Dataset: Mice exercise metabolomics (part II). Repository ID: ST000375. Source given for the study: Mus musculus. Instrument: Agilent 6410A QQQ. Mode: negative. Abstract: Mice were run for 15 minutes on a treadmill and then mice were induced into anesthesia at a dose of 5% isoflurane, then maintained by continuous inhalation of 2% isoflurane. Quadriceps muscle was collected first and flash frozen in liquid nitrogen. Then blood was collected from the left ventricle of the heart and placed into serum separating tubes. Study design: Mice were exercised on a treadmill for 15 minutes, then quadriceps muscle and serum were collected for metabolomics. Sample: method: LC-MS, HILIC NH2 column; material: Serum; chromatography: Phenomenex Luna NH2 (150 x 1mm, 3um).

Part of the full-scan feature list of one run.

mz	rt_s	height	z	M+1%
248.044	633	2.8e3	-	-
59.015	674	2.5e3	-	-
141.018	681	5.7e3	-	-
283.265	686	2.9e3	1	23
248.045	702	2.4e3	-	-
134.896	708	3.1e3	-	-
207.071	736	4.9e3	-	-
248.045	738	2.1e3	-	-
195.812	755	4.2e3	-	-
172.959	761	6.0e3	-	-
325.021	766	2.9e3	-	-
160.843	772	2.9e3	-	-
162.840	773	2.7e3	-	-
248.975	776	5.1e3	-	-
255.234	778	5.2e3	-	-
172.959	790	6.6e3	-	-
199.806	791	2.5e3	-	-
248.975	801	4.2e3	-	-
199.807	805	2.5e3	-	-
172.962	807	6.8e3	-	-
325.024	807	2.6e3	-	-
258.926	808	2.1e3	-	-
197.809	810	4.6e3	-	-
194.907	810	2.3e3	-	-
232.926	813	1.5e4	1	18
249.037	813	3.7e3	-	-
288.911	818	6.0e3	-	-
292.893	818	2.2e3	-	-
154.948	821	3.0e3	-	-
208.936	823	1.8e4	-	-
286.913	823	1.1e4	1	17
210.933	823	8.2e3	-	-
982.016	824	3.9e3	-	-
194.910	824	2.2e3	-	-
805.987	825	1.0e4	-	-
255.241	826	4.8e3	-	-
234.929	826	4.1e3	-	-
154.954	826	3.3e3	-	-
172.965	827	6.5e3	-	-
288.917	827	6.0e3	-	-
197.815	827	4.5e3	-	-
233.932	827	3.2e3	-	-
174.962	827	2.3e3	-	-
248.979	828	4.7e3	-	-
134.901	828	3.1e3	-	-
258.929	830	2.1e3	-	-
232.932	831	1.7e4	-	-
175.051	831	7.2e3	1	13
160.850	831	2.4e3	-	-
162.840	838	2.4e3	-	-
249.040	839	3.1e3	-	-
160.844	841	2.5e3	-	-
283.269	841	2.1e3	-	-
175.046	842	7.9e3	-	-
247.044	842	7.2e3	-	-
255.236	844	4.8e3	-	-
207.073	844	4.2e3	-	-
325.021	844	2.6e3	1	25
325.024	845	2.5e3	1	26
234.923	853	3.4e3	-	-
209.936	853	2.3e3	-	-
199.808	860	2.7e3	-	-
249.039	862	2.9e3	-	-
292.892	869	2.2e3	-	-
160.845	873	3.0e3	-	-
283.267	874	2.3e3	-	-
134.897	875	3.6e3	-	-
325.020	875	2.3e3	-	-
210.934	877	8.5e3	-	-
292.896	878	2.4e3	-	-
209.937	878	2.3e3	-	-
233.927	882	3.4e3	-	-
195.814	884	4.1e3	-	-
288.912	885	7.4e3	-	-
197.811	886	5.0e3	-	-
234.926	887	3.3e3	-	-
162.842	887	2.6e3	-	-
287.914	891	2.9e3	-	-
172.960	892	7.6e3	1	15
248.975	894	5.0e3	-	-
336.901	898	2.2e3	1	32
234.926	901	3.5e3	-	-
195.813	907	3.7e3	-	-
232.927	911	2.2e4	-	-
247.044	911	5.2e3	-	-
286.915	913	1.5e4	-	-
207.071	913	3.7e3	-	-
248.975	914	4.6e3	-	-
255.236	914	4.5e3	-	-
306.079	919	7.6e3	-	-
336.901	920	2.5e3	-	-
208.937	928	1.8e4	-	-
292.894	930	2.4e3	-	-
233.927	934	4.1e3	-	-
172.960	936	8.1e3	-	-
364.891	936	2.8e3	-	-
154.950	937	3.8e3	-	-
207.072	939	4.0e3	-	-
287.914	940	2.8e3	-	-
208.941	941	1.7e4	-	-
248.979	941	3.7e3	-	-
287.917	941	2.5e3	-	-
207.075	943	3.9e3	-	-
208.938	951	1.8e4	-	-
210.935	951	7.6e3	-	-
233.928	952	3.4e3	-	-
272.886	953	2.7e3	-	-
194.909	954	5.1e3	-	-
188.059	959	1.0e4	-	-
288.969	959	2.3e3	-	-
207.072	962	4.7e3	-	-
258.924	965	3.1e3	-	-
187.101	966	3.5e3	-	-
133.016	972	4.1e3	-	-
287.914	973	2.5e3	-	-
248.975	975	3.9e3	-	-
234.924	977	3.0e3	1	19
138.974	980	3.0e3	-	-
175.046	984	7.9e3	-	-
154.966	985	5.5e3	-	-
248.978	985	3.5e3	-	-
255.236	991	4.7e3	-	-
288.948	992	1.2e4	-	-
366.927	992	5.1e3	-	-
248.974	992	3.4e3	-	-
234.928	997	3.2e3	-	-
207.072	998	4.4e3	-	-
258.923	999	3.2e3	-	-
209.937	999	2.3e3	-	-
154.951	1002	4.7e3	-	-
249.038	1002	2.1e3	-	-
287.917	1005	2.4e3	-	-
232.928	1006	2.1e4	-	-
336.901	1006	2.8e3	-	-
234.924	1008	3.2e3	-	-
292.894	1008	2.7e3	-	-
288.917	1009	6.6e3	-	-
258.926	1009	3.2e3	-	-
283.266	1010	2.2e3	1	23
175.045	1011	7.2e3	-	-
336.903	1012	3.2e3	-	-
165.021	1012	2.1e3	-	-
310.904	1014	2.1e3	-	-
287.914	1015	2.3e3	-	-
195.814	1015	2.3e3	-	-
172.961	1016	9.3e3	-	-
312.910	1016	2.7e3	-	-
233.927	1019	4.4e3	-	-
195.816	1020	2.6e3	-	-
207.074	1021	4.4e3	-	-
175.048	1024	7.3e3	1	14
174.956	1028	4.8e3	-	-
312.902	1028	4.3e3	-	-
194.910	1029	3.2e3	-	-
175.046	1037	7.0e3	1	14
255.237	1043	4.1e3	1	16
174.955	1045	2.5e3	-	-
233.927	1046	3.9e3	-	-
210.935	1047	7.3e3	-	-
248.976	1047	2.8e3	-	-
154.949	1048	4.6e3	-	-
154.952	1049	5.2e3	-	-
208.937	1050	1.7e4	-	-
336.900	1050	3.3e3	-	-
247.044	1051	4.1e3	-	-
288.914	1052	6.9e3	-	-
258.925	1052	3.4e3	-	-
336.902	1055	3.3e3	1	29
232.931	1056	2.1e4	-	-
207.076	1056	4.3e3	-	-
134.897	1057	4.3e3	-	-
194.909	1058	7.2e3	-	-
272.886	1058	3.9e3	1	25
283.268	1060	2.2e3	1	23
312.910	1061	2.7e3	-	-
172.961	1064	1.0e4	-	-
292.896	1065	2.3e3	-	-
286.915	1067	1.4e4	-	-
247.044	1067	3.9e3	-	-
310.905	1067	2.2e3	-	-
232.927	1068	2.1e4	-	-
207.072	1069	4.1e3	-	-
210.935	1070	7.8e3	-	-
233.927	1070	3.8e3	-	-
258.923	1070	3.7e3	-	-
197.811	1070	2.9e3	-	-
248.974	1077	2.3e3	-	-
172.960	1078	1.1e4	-	-
154.949	1078	5.0e3	-	-
234.923	1078	3.3e3	-	-
209.936	1078	2.2e3	-	-
255.235	1080	3.8e3	-	-
347.043	1081	1.7e4	1	13
210.934	1081	7.6e3	-	-
258.924	1081	3.4e3	1	25
286.914	1082	1.4e4	-	-
175.045	1084	7.2e3	-	-
195.815	1084	2.7e3	-	-
292.894	1086	2.6e3	-	-
154.952	1087	5.0e3	-	-
248.978	1088	2.4e3	-	-
286.917	1090	1.5e4	-	-
487.285	1090	2.4e3	1	30
197.809	1094	3.2e3	-	-
248.974	1096	2.5e3	-	-
232.926	1097	2.3e4	-	-
175.045	1097	7.7e3	-	-
119.036	1097	2.2e3	-	-
232.930	1101	2.3e4	-	-
288.913	1101	7.3e3	-	-
209.939	1102	2.3e3	-	-
310.905	1104	2.2e3	-	-
286.913	1105	1.5e4	1	18
247.042	1108	3.5e3	-	-
364.892	1110	3.5e3	-	-
208.936	1111	1.7e4	-	-
172.960	1111	1.2e4	-	-
292.893	1111	2.9e3	-	-
980.016	1112	5.3e4	1	22
955.972	1112	2.0e4	1	19
966.000	1112	6.3e3	1	36
996.011	1112	4.3e3	-	-
364.906	1115	3.1e3	-	-
978.978	1121	4.6e3	-	-
364.891	1122	2.7e3	-	-
248.976	1122	2.4e3	-	-
197.811	1123	2.9e3	-	-
160.844	1126	2.1e3	-	-
233.928	1130	3.9e3	-	-
232.928	1135	2.2e4	-	-
255.242	1136	4.1e3	-	-
247.045	1138	3.3e3	-	-
487.285	1138	2.3e3	-	-
208.938	1139	1.8e4	-	-
255.236	1139	3.5e3	-	-
312.910	1141	3.3e3	-	-
336.901	1142	4.2e3	-	-
287.915	1144	2.7e3	-	-
209.937	1144	2.2e3	-	-
364.891	1145	2.9e3	-	-
210.935	1146	8.0e3	-	-
288.913	1146	6.7e3	-	-
154.951	1153	5.9e3	-	-
330.922	1155	2.1e3	-	-
209.940	1156	2.1e3	-	-
255.235	1161	3.4e3	-	-
210.935	1163	8.3e3	-	-
247.043	1163	3.2e3	-	-
258.924	1164	4.5e3	-	-
255.238	1166	2.9e3	-	-
426.025	1167	2.1e3	1	20
234.926	1170	3.5e3	-	-
286.915	1173	1.4e4	-	-
197.814	1176	2.3e3	-	-
247.045	1177	3.5e3	-	-
255.236	1178	3.7e3	-	-
209.937	1185	2.2e3	-	-
258.925	1191	5.1e3	-	-
258.923	1197	5.2e3	-	-
208.938	1203	1.7e4	-	-
364.892	1205	3.1e3	-	-
310.906	1207	2.4e3	-	-
292.894	1208	3.0e3	-	-
154.950	1210	7.0e3	-	-
396.868	1210	2.4e3	-	-
287.915	1211	2.5e3	-	-
232.927	1215	2.2e4	-	-
172.961	1218	1.4e4	-	-
175.046	1220	8.2e3	-	-
207.072	1222	4.8e3	-	-
136.939	1222	2.5e3	-	-
310.904	1229	2.4e3	-	-
330.922	1231	2.7e3	-	-
172.960	1239	1.3e4	-	-
287.915	1240	2.4e3	-	-
312.911	1243	4.0e3	-	-
234.928	1245	3.0e3	-	-
286.917	1246	1.3e4	-	-
288.913	1246	6.4e3	-	-
208.939	1247	1.5e4	-	-
172.963	1247	1.4e4	-	-
154.952	1249	7.6e3	-	-
210.937	1250	6.5e3	-	-
207.075	1254	4.7e3	-	-
247.047	1254	2.9e3	-	-
255.238	1255	3.6e3	-	-
247.045	1262	2.8e3	-	-
232.928	1263	2.2e4	-	-
233.926	1265	3.4e3	-	-
210.935	1268	6.5e3	-	-
234.924	1268	3.3e3	-	-
232.932	1269	2.0e4	-	-
208.942	1269	1.4e4	-	-
286.919	1269	1.3e4	-	-
247.049	1269	3.0e3	-	-
207.076	1271	4.8e3	-	-
234.931	1271	3.4e3	-	-
312.914	1272	3.9e3	-	-
255.239	1272	3.3e3	-	-
136.944	1272	2.6e3	-	-
247.044	1273	2.8e3	-	-
330.923	1274	2.5e3	-	-
197.810	1274	2.1e3	-	-
208.938	1276	1.5e4	-	-
257.927	1276	2.1e3	-	-
173.960	1280	2.2e3	-	-
154.950	1284	8.7e3	-	-
207.072	1284	4.9e3	-	-
292.896	1284	2.5e3	-	-
258.924	1296	6.3e3	-	-
292.893	1296	2.7e3	-	-
287.918	1297	2.1e3	-	-
247.049	1299	3.1e3	-	-
310.909	1302	2.2e3	-	-
310.903	1304	2.1e3	-	-
258.928	1305	6.5e3	-	-
336.907	1305	6.0e3	-	-
330.926	1305	2.5e3	-	-
255.239	1306	2.9e3	-	-
330.922	1307	2.7e3	-	-
136.945	1308	2.2e3	-	-
234.925	1311	2.9e3	-	-
136.940	1312	2.6e3	-	-
154.953	1320	8.6e3	-	-
247.049	1326	2.6e3	-	-
330.925	1329	2.4e3	-	-
286.919	1330	1.2e4	-	-
258.927	1330	6.8e3	-	-
255.239	1330	2.9e3	-	-
288.918	1332	5.4e3	-	-
364.892	1335	2.6e3	-	-
255.236	1338	3.3e3	-	-
310.905	1338	2.1e3	-	-
210.936	1341	6.1e3	-	-
312.911	1342	4.5e3	-	-
172.961	1344	1.8e4	-	-
175.046	1345	9.1e3	-	-
287.915	1345	2.2e3	-	-
336.902	1346	6.9e3	-	-
292.895	1346	3.4e3	-	-
234.926	1346	3.3e3	-	-
247.045	1347	3.2e3	-	-
396.868	1349	3.4e3	-	-
257.928	1351	2.1e3	-	-
233.928	1352	3.5e3	-	-
364.893	1354	2.4e3	-	-
258.924	1356	7.6e3	-	-
136.940	1365	2.7e3	-	-
232.928	1366	2.0e4	-	-
208.939	1367	1.3e4	-	-
174.958	1367	2.1e3	-	-
980.016	1369	6.0e4	1	20
955.972	1369	2.2e4	1	21
154.950	1369	9.5e3	-	-
966.001	1369	7.6e3	1	30
292.893	1369	3.0e3	-	-
996.011	1370	4.9e3	1	23
330.921	1370	3.3e3	-	-
119.036	1370	2.2e3	-	-
257.926	1370	2.2e3	-	-
982.996	1370	2.1e3	-	-
207.082	1375	5.9e3	1	19
255.238	1382	3.1e3	-	-
292.895	1382	2.8e3	-	-
314.912	1382	2.1e3	-	-
208.940	1383	1.3e4	-	-
154.953	1383	9.4e3	-	-
175.049	1383	8.9e3	-	-
396.870	1383	3.8e3	-	-
330.926	1383	3.2e3	-	-
172.963	1384	1.8e4	-	-
247.047	1384	3.0e3	-	-
208.944	1387	1.2e4	1	13
175.053	1387	9.2e3	-	-
312.916	1387	4.2e3	-	-
233.934	1387	3.1e3	-	-
255.242	1387	2.7e3	-	-
258.931	1389	7.7e3	-	-
136.946	1389	2.5e3	-	-
396.874	1390	3.5e3	-	-
364.896	1391	2.4e3	-	-
336.903	1393	7.4e3	-	-
174.960	1393	2.3e3	-	-
232.930	1394	1.9e4	-	-
257.928	1394	2.2e3	-	-
286.917	1395	1.1e4	-	-
136.939	1395	3.0e3	-	-
175.048	1396	9.7e3	-	-
288.914	1396	5.4e3	-	-
312.911	1396	4.8e3	1	32
364.891	1396	2.3e3	-	-
207.074	1397	5.6e3	-	-
233.928	1398	3.5e3	-	-
172.963	1399	1.9e4	-	-
210.936	1399	5.5e3	-	-
247.049	1399	3.2e3	-	-
258.925	1400	8.0e3	-	-
154.953	1404	1.0e4	-	-
330.923	1404	3.1e3	-	-
337.906	1407	2.1e3	-	-
